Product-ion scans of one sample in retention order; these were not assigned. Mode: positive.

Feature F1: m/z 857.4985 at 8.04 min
{"mass_to_charge": [125.032,186.120,197.091,278.082,278.107,280.106,361.213,429.253,434.272,440.232,441.233,441.306,442.227,443.233,444.226,553.181,854.399,855.408], "intensity": [40,51,50,45,76,44,42,46,70,1000,209,62,439,85,58,40,54,51]}

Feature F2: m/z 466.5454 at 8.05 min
{"mass_to_charge": [111.043,127.029,177.163,206.101,242.287,243.186,279.098,282.108,283.116,287.145,319.175,343.222,373.202,374.248,423.283,463.311,464.237,464.295], "intensity": [587,576,674,598,554,794,587,967,869,587,608,576,696,728,630,685,1000,652]}

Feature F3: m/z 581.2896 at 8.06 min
{"mass_to_charge": [343.194,409.242,451.172,452.223,453.231,465.189,466.198,479.206,509.256,525.251,535.233,536.236,537.280,549.283,552.228,553.250,554.271,579.287], "intensity": [145,160,199,251,424,443,243,226,284,196,208,196,151,146,203,1000,354,608]}

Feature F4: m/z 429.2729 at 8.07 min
{"mass_to_charge": [138.040,183.120,193.117,200.152,245.163,246.089,264.109,280.096,293.207,301.143,357.667,366.171,367.360,417.703,426.224,426.259,427.234,427.301], "intensity": [459,468,532,569,477,523,477,496,514,743,496,459,532,853,587,651,1000,578]}

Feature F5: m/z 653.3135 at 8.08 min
{"mass_to_charge": [349.211,350.217,351.210,478.200,479.210,491.213,551.235,552.226,553.232,579.260,580.261,581.273,582.282,607.255,609.317,625.263,626.278,651.322], "intensity": [1000,246,63,55,93,53,105,58,71,995,388,228,88,57,48,47,69,50]}

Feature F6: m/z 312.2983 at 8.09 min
{"mass_to_charge": [110.105,113.099,120.093,125.037,164.123,183.037,191.126,192.077,226.145,243.187,250.107,251.840,252.267,253.253,254.255,270.277,285.721,292.704], "intensity": [37,38,37,42,40,39,43,40,38,48,39,43,63,1000,195,59,45,40]}

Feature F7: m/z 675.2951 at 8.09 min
{"mass_to_charge": [101.056,133.100,234.075,275.203,327.161,327.225,343.193,349.211,350.215,371.157,387.198,396.278,399.233,457.198,485.248,520.205,631.276,673.373], "intensity": [146,143,166,149,149,171,303,1000,275,194,146,160,152,149,157,163,149,140]}

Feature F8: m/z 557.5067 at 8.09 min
{"mass_to_charge": [121.101,128.060,133.106,171.131,183.067,187.150,203.191,211.204,218.104,253.254,254.256,269.224,270.236,305.249,425.350,491.239,507.555,543.302], "intensity": [250,183,207,177,183,173,213,263,183,1000,323,210,227,347,187,200,200,183]}

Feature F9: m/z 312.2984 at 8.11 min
{"mass_to_charge": [95.085,123.118,165.090,165.138,195.068,203.099,209.111,211.211,241.091,243.186,253.253,254.256,255.257,266.166,289.723,290.750,295.310,299.235], "intensity": [59,32,32,30,31,29,36,45,35,32,1000,187,41,30,32,33,34,30]}

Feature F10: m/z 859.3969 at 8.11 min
{"mass_to_charge": [149.133,162.006,175.096,195.096,203.079,258.094,272.117,371.175,409.193,410.198,411.188,441.157,473.168,475.153,476.150,477.145,832.338,856.425], "intensity": [205,198,201,187,205,205,223,258,890,350,191,353,364,1000,251,523,194,212]}

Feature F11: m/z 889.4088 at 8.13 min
{"mass_to_charge": [192.005,274.097,288.106,407.213,439.204,440.213,471.168,472.170,473.169,474.191,475.191,504.154,505.162,506.165,613.437,861.387,862.385,863.381], "intensity": [161,139,227,161,402,273,127,147,530,135,224,129,932,282,155,1000,255,357]}

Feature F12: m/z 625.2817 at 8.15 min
{"mass_to_charge": [451.211,452.211,465.225,466.237,467.235,493.259,494.265,503.249,521.256,523.242,537.249,538.258,539.260,548.236,565.244,566.276,623.247,623.405], "intensity": [232,252,299,655,236,662,451,527,536,659,249,1000,700,243,699,410,245,293]}

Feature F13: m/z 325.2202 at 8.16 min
{"mass_to_charge": [107.085,109.102,135.116,141.167,147.114,150.092,160.130,161.109,179.139,249.909,255.112,256.952,271.211,285.082,285.276,290.723,303.177,317.206], "intensity": [982,982,807,1000,807,772,860,807,772,790,860,824,790,824,930,860,965,947]}

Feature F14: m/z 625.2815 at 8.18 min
{"mass_to_charge": [325.216,451.210,452.216,465.225,466.231,467.232,492.209,493.257,503.237,521.259,523.256,537.246,538.255,539.259,547.239,565.242,566.286,623.414], "intensity": [405,632,385,396,627,433,516,553,402,1000,770,359,920,410,390,946,783,476]}

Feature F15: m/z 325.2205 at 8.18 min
{"mass_to_charge": [95.064,105.071,134.114,147.116,151.110,160.112,171.115,197.152,213.163,235.147,243.222,271.211,281.180,286.314,289.228,299.185,317.201,322.662], "intensity": [933,892,757,757,662,771,635,662,743,703,689,635,851,729,662,1000,689,689]}

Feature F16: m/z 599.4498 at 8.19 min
{"mass_to_charge": [172.097,181.074,249.151,305.105,318.173,319.194,320.202,326.211,337.204,338.207,450.261,463.286,481.223,562.285,578.308,579.266,596.297,597.296], "intensity": [123,125,133,113,117,764,194,151,1000,200,167,111,123,129,119,111,276,155]}

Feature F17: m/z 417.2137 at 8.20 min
{"mass_to_charge": [154.027,188.110,194.094,196.119,248.141,278.102,289.197,292.187,295.126,296.125,349.219,372.223,399.197,402.320,414.278,415.189,415.249,415.293], "intensity": [377,383,789,754,423,1000,411,377,668,720,543,491,583,377,726,417,703,526]}

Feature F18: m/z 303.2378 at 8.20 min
{"mass_to_charge": [97.102,138.038,155.172,166.088,172.113,199.152,209.203,224.117,227.205,235.163,243.228,270.046,280.236,281.171,281.198,282.234,301.143,301.731], "intensity": [459,418,361,467,377,418,377,394,410,648,607,361,598,1000,369,402,902,410]}

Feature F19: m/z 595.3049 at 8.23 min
{"mass_to_charge": [253.128,325.211,386.179,437.201,464.215,491.230,503.228,549.295,561.285,562.299,563.258,563.275,565.231,565.279,577.270,578.281,579.275,593.276], "intensity": [200,186,243,179,165,217,170,333,231,210,262,172,359,262,175,245,238,1000]}

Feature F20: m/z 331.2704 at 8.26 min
{"mass_to_charge": [91.055,105.068,109.102,119.085,128.056,133.101,144.070,148.127,161.134,163.150,175.147,176.029,177.124,187.147,191.151,207.139,209.149,329.243], "intensity": [884,768,616,1000,651,698,628,930,825,616,918,675,768,628,639,651,989,907]}

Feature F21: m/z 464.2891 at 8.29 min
{"mass_to_charge": [137.042,147.119,196.062,217.194,227.106,273.082,312.114,359.688,375.219,381.221,418.705,423.283,443.712,443.746,461.274,461.329,462.223,462.270], "intensity": [607,619,691,572,572,560,595,560,691,607,583,1000,583,679,822,583,834,583]}

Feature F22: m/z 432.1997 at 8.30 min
{"mass_to_charge": [126.038,169.052,170.057,182.063,226.954,236.108,249.141,278.155,280.127,302.196,360.236,361.237,391.174,396.212,397.216,398.208,399.212,425.204], "intensity": [104,112,66,180,69,137,61,64,80,64,208,162,59,1000,268,356,62,64]}

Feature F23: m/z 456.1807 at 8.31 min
{"mass_to_charge": [125.030,202.119,204.076,210.096,238.755,382.224,410.312,413.270,418.195,419.196,419.271,419.890,420.194,421.198,435.289,439.289,454.175,454.276], "intensity": [59,55,68,57,58,165,73,56,1000,323,62,67,459,108,78,56,114,83]}

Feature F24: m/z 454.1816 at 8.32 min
{"mass_to_charge": [138.055,139.081,280.117,344.987,382.219,383.317,390.207,413.184,418.195,419.199,420.196,420.252,421.199,421.707,422.183,451.313,452.277,454.177], "intensity": [37,35,53,37,64,41,37,45,1000,310,418,54,43,37,35,39,46,119]}

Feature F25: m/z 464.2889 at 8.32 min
{"mass_to_charge": [135.082,138.046,153.063,173.065,180.134,193.156,207.134,208.071,243.106,243.128,245.124,277.174,408.172,423.283,424.325,433.252,453.208,461.271], "intensity": [847,983,966,813,746,847,899,966,915,763,796,864,746,881,847,1000,796,949]}

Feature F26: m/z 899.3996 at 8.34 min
{"mass_to_charge": [152.026,246.083,247.092,248.099,263.109,278.052,279.056,341.987,385.158,386.157,417.134,418.126,449.103,450.091,464.184,465.191,472.174,553.165], "intensity": [294,697,352,254,318,1000,419,361,572,263,321,559,538,428,254,281,651,297]}

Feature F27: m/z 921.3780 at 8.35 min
{"mass_to_charge": [270.130,274.045,407.134,419.135,425.120,439.117,440.120,453.081,454.078,460.038,471.085,472.087,473.091,486.202,504.069,505.067,506.067,537.031], "intensity": [240,230,321,250,270,676,264,324,247,226,628,456,622,368,331,1000,348,230]}

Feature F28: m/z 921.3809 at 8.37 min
{"mass_to_charge": [228.048,287.988,306.939,426.028,439.036,440.038,441.039,452.996,470.998,471.997,472.995,474.003,503.959,504.968,505.967,506.962,507.969,536.937], "intensity": [169,150,149,234,802,181,141,270,602,486,422,368,370,1000,507,265,154,156]}

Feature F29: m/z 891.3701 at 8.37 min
{"mass_to_charge": [161.933,278.004,395.017,409.040,410.038,420.030,422.995,440.998,442.022,444.004,454.998,456.002,458.978,473.009,473.965,474.967,475.967,889.057], "intensity": [419,375,310,511,454,314,340,607,305,349,367,327,301,310,502,1000,319,305]}

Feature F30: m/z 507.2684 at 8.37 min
{"mass_to_charge": [121.161,137.981,183.983,189.000,194.028,206.020,206.063,220.049,245.025,261.037,263.059,277.999,279.990,417.039,463.031,503.979,505.075,505.117], "intensity": [252,351,243,243,261,239,257,306,405,302,662,491,477,1000,275,243,315,270]}

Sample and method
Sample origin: Cyanobacteria
Acquired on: maXis
Preparation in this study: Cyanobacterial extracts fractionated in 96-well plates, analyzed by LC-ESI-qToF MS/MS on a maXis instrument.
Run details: method: LC-ESI-qToF MS/MS, maXis
Title: Cyanobacteria
Repository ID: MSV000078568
